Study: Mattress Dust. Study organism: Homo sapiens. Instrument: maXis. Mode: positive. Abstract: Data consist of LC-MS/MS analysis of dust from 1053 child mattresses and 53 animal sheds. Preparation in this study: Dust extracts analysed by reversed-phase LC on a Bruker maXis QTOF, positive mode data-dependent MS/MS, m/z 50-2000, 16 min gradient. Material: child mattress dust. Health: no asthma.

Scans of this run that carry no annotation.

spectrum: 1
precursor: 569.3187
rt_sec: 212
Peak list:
    569.316 / 100
    569.235 / 1
//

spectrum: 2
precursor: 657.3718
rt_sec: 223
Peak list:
    657.369 / 100
//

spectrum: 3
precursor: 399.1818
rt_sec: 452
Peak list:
    296.294 / 100
    399.180 / 46
    297.298 / 31
    142.938 / 18
    281.245 / 12
    298.298 / 4
//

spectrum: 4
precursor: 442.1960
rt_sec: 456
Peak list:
    142.938 / 100
    363.250 / 29
    437.195 / 26
    370.197 / 22
//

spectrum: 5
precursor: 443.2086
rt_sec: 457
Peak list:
    443.205 / 100
    142.939 / 15
    363.245 / 8
    144.935 / 4
    419.174 / 4
    195.059 / 3
    193.070 / 3
    379.203 / 3
//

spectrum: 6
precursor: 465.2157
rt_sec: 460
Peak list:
    385.290 / 100
    386.296 / 32
    419.178 / 16
    383.156 / 8
    365.143 / 7
    401.166 / 6
    420.179 / 6
    437.187 / 4
    387.297 / 4
//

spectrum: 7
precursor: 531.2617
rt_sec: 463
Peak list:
    531.258 / 100
    411.307 / 13
    142.938 / 8
    451.303 / 6
    412.303 / 4
    529.361 / 3
//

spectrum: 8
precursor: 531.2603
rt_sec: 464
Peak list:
    531.258 / 100
    411.313 / 14
    142.938 / 8
    451.296 / 7
    427.312 / 5
//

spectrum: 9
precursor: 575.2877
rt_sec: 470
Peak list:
    575.284 / 100
    455.338 / 16
    495.320 / 4
//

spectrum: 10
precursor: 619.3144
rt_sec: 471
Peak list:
    619.309 / 100
    499.364 / 7
    500.363 / 3
    617.437 / 3
    617.372 / 2
//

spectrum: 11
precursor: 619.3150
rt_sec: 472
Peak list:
    619.312 / 100
    499.360 / 8
    539.353 / 2
    500.368 / 2
    617.413 / 1
    195.066 / 1
//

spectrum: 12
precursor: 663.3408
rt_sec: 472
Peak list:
    663.338 / 100
    543.386 / 6
    660.401 / 3
    544.372 / 2
//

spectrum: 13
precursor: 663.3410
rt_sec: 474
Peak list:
    663.337 / 100
    543.385 / 10
    661.388 / 5
    660.392 / 4
//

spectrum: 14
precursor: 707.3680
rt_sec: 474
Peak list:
    707.360 / 100
//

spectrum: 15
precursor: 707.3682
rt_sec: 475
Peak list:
    707.362 / 100
    707.456 / 7
//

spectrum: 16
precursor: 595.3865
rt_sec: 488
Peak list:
    595.383 / 100
    144.081 / 5
//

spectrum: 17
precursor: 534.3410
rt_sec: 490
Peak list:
    534.337 / 100
    531.839 / 6
    531.336 / 5
    333.186 / 4
    377.220 / 4
//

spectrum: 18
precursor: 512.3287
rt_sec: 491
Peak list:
    512.324 / 100
    144.076 / 5
    509.813 / 4
    510.327 / 4
    509.325 / 4
    177.111 / 2
//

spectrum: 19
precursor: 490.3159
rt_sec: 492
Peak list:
    490.313 / 100
    487.809 / 7
    487.304 / 6
    333.191 / 4
    177.112 / 4
    133.087 / 3
    481.263 / 3
    289.164 / 3
//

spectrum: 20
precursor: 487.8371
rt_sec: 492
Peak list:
    333.188 / 100
    177.114 / 94
    166.089 / 92
    289.159 / 80
    221.138 / 76
    417.215 / 69
    144.077 / 63
    465.302 / 58
    233.069 / 53
    375.205 / 52
//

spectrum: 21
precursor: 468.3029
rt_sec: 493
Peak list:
    468.300 / 100
    465.312 / 7
    385.179 / 6
    465.783 / 6
    333.181 / 5
    133.088 / 4
    466.302 / 4
    177.111 / 4
    221.134 / 4
    235.073 / 3
//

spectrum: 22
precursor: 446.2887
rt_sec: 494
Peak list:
    446.286 / 100
    443.778 / 9
    144.079 / 5
    377.219 / 4
    444.281 / 4
    133.085 / 3
//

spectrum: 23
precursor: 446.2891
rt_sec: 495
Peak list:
    446.285 / 100
    443.780 / 7
    443.335 / 7
    177.112 / 6
    144.077 / 6
    277.096 / 5
    289.162 / 5
    362.356 / 5
    443.289 / 4
    363.355 / 4
//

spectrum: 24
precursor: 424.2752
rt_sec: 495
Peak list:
    424.273 / 100
    385.181 / 20
    421.768 / 10
    421.275 / 7
//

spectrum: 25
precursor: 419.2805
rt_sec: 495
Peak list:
    419.277 / 100
    293.138 / 7
    233.071 / 2
    333.171 / 2
    207.055 / 2
    339.222 / 2
    321.126 / 2
    171.065 / 2
    399.253 / 2
    298.281 / 2
//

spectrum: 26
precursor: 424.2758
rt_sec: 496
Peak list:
    424.271 / 100
    385.178 / 20
    422.274 / 12
    309.282 / 10
    353.207 / 9
    386.181 / 9
    421.267 / 9
//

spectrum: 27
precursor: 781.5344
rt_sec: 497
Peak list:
    781.529 / 100
//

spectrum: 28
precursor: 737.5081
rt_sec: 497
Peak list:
    737.501 / 100
    737.212 / 1
//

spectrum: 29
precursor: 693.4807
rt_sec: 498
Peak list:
    693.477 / 100
    693.723 / 1
//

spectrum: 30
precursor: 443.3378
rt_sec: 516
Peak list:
    443.335 / 100
    309.278 / 51
    310.282 / 20
    296.335 / 6
//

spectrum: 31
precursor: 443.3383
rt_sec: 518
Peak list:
    443.334 / 100
    309.280 / 14
    296.334 / 5
    310.279 / 3
//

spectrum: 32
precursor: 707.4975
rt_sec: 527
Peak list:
    707.492 / 100
//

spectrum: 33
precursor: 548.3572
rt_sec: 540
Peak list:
    548.351 / 100
    333.183 / 6
    133.081 / 4
    377.214 / 4
    177.112 / 4
//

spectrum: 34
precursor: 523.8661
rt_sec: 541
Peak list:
    177.113 / 100
    377.213 / 87
    133.088 / 82
    144.076 / 62
    199.091 / 57
    188.102 / 53
//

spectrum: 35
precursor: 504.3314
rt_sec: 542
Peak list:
    504.327 / 100
    144.075 / 6
    501.823 / 5
    177.111 / 4
    501.330 / 4
    133.086 / 3
//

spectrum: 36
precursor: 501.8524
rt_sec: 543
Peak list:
    133.086 / 100
    177.114 / 93
    377.212 / 84
    144.076 / 81
    188.101 / 80
    333.185 / 62
    499.363 / 59
    463.258 / 50
//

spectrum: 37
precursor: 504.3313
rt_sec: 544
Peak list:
    504.326 / 100
    144.077 / 10
    502.344 / 8
    501.378 / 8
    133.086 / 7
    419.224 / 5
    501.822 / 4
    501.296 / 4
    177.110 / 4
//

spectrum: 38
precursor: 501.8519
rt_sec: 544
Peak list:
    133.088 / 100
    333.187 / 47
    481.264 / 41
//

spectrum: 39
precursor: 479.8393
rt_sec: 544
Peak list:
    177.110 / 100
    133.084 / 86
    144.075 / 81
    377.218 / 67
    309.190 / 48
    334.196 / 42
    399.278 / 39
    333.186 / 38
    419.231 / 37
//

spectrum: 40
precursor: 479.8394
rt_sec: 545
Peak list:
    133.087 / 100
    177.112 / 98
    333.183 / 98
    377.214 / 92
    144.078 / 84
    378.216 / 68
    413.283 / 66
//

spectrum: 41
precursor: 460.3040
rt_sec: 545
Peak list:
    460.301 / 100
    460.804 / 53
//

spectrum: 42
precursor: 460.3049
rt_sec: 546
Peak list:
    460.299 / 100
    133.085 / 6
    437.235 / 4
    421.243 / 4
    457.791 / 4
    166.088 / 4
//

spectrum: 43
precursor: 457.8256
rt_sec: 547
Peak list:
    421.232 / 100
//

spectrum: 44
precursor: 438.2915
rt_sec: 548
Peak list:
    438.286 / 100
    137.131 / 28
    435.788 / 24
    123.116 / 19
    435.278 / 18
    377.225 / 17
//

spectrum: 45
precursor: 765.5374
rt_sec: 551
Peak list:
    765.535 / 100
//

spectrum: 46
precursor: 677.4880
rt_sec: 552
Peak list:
    677.483 / 100
//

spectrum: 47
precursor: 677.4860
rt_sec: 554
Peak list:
    677.483 / 100
    675.420 / 1
//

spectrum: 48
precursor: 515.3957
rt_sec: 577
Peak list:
    515.392 / 100
    513.352 / 4
//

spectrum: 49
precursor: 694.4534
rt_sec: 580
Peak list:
    694.445 / 100
    691.493 / 56
    692.495 / 25
    177.112 / 11
    133.087 / 6
    166.087 / 6
    333.195 / 6
    144.075 / 6
//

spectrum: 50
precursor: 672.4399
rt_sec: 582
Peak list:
    672.435 / 100
    133.088 / 7
    166.091 / 5
    144.073 / 4
//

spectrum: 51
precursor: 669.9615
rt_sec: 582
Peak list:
    144.077 / 100
    133.085 / 44
    166.092 / 33
    177.112 / 33
    221.141 / 32
    289.159 / 31
//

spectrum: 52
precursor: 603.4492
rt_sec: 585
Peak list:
    603.444 / 100
//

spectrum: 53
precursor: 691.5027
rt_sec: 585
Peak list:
    691.497 / 100
//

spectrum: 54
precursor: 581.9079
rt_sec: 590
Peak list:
    177.115 / 100
    199.133 / 65
    377.212 / 56
    133.086 / 51
    283.259 / 46
//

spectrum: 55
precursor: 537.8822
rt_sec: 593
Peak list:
    133.085 / 100
    177.112 / 74
    377.215 / 72
    333.190 / 58
    525.287 / 42
    144.075 / 37
    166.090 / 33
//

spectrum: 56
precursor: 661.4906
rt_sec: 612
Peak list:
    661.489 / 100
//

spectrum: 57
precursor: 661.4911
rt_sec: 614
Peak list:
    661.487 / 100
    661.632 / 1
//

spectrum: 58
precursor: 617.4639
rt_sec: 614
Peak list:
    617.460 / 100
    617.318 / 1
//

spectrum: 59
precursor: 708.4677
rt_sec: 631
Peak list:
    708.461 / 100
    133.087 / 6
    221.142 / 5
    144.076 / 5
//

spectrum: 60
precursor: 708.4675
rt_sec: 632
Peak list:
    708.463 / 100
    144.074 / 12
    133.085 / 8
    177.112 / 7
//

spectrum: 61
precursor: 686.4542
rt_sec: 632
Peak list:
    686.451 / 100
    133.084 / 10
    144.074 / 8
    166.090 / 8
    378.222 / 7
    188.096 / 6
    377.216 / 6
//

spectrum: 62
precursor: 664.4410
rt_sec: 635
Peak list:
    664.437 / 100
    133.086 / 6
    661.487 / 5
    166.085 / 4
    177.116 / 4
//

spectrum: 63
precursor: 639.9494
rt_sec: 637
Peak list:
    144.077 / 100
    133.083 / 71
    166.088 / 68
    177.110 / 63
    221.139 / 59
    613.332 / 44
    188.104 / 38
    210.124 / 38
    333.190 / 33
    377.218 / 33
//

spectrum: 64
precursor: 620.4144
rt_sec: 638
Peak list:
    620.414 / 100
    144.078 / 6
    133.083 / 5
    177.113 / 4
    421.243 / 3
    377.211 / 3
    166.092 / 3
//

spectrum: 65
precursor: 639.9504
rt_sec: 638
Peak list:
    166.092 / 100
    133.085 / 95
    377.209 / 92
    177.111 / 91
    421.245 / 75
    188.104 / 74
    175.098 / 73
    144.080 / 64
//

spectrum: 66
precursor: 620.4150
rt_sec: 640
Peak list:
    620.412 / 100
    144.077 / 5
    166.089 / 4
    177.110 / 3
    133.086 / 2
    188.100 / 2
    617.452 / 2
    232.131 / 2
    463.254 / 2
    221.138 / 2
//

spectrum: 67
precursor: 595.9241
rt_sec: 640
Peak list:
    133.086 / 100
    144.076 / 95
    221.138 / 84
    333.193 / 69
    177.113 / 65
    166.088 / 62
    188.104 / 41
    178.119 / 40
//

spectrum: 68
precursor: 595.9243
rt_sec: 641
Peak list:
    144.075 / 100
    177.113 / 58
    133.085 / 58
    166.088 / 46
    188.102 / 39
    210.114 / 34
    333.189 / 33
    377.213 / 25
    457.311 / 24
    485.336 / 24
//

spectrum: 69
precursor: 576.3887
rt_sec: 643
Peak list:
    576.384 / 100
    133.084 / 7
    177.111 / 5
    569.316 / 4
    377.218 / 3
    166.090 / 3
    144.075 / 3
    188.102 / 3
    221.139 / 2
//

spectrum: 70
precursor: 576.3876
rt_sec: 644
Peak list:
    576.384 / 100
    133.086 / 10
    188.102 / 10
    177.111 / 6
    221.140 / 6
    144.076 / 5
    166.086 / 5
//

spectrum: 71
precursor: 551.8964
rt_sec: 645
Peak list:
    144.077 / 100
    166.087 / 91
    133.085 / 58
    221.140 / 57
    177.114 / 53
    377.212 / 42
//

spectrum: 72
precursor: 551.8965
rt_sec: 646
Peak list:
    133.085 / 100
    177.112 / 68
    166.089 / 59
    188.102 / 33
    377.227 / 30
    421.235 / 27
    525.263 / 25
    144.075 / 24
    221.142 / 24
//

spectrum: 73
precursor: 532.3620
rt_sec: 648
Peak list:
    532.357 / 100
    144.076 / 8
    166.091 / 7
    177.115 / 5
    525.294 / 5
    421.236 / 5
    133.085 / 4
    333.184 / 4
    289.157 / 3
    481.255 / 3
//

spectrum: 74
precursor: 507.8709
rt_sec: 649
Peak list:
    481.261 / 100
    133.085 / 94
    377.210 / 73
    166.090 / 69
    144.077 / 67
    188.100 / 62
//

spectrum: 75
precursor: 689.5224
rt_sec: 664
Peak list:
    689.516 / 100
    687.509 / 3
//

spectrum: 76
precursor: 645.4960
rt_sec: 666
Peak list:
    645.494 / 100
    643.477 / 1
//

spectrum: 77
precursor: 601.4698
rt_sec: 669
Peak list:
    601.464 / 100
//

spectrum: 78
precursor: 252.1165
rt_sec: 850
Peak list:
    176.143 / 100
    252.115 / 81
    134.095 / 33
    160.111 / 21
    184.051 / 20
    146.096 / 14
    133.085 / 12
    177.148 / 11
    158.096 / 10
    212.085 / 9
//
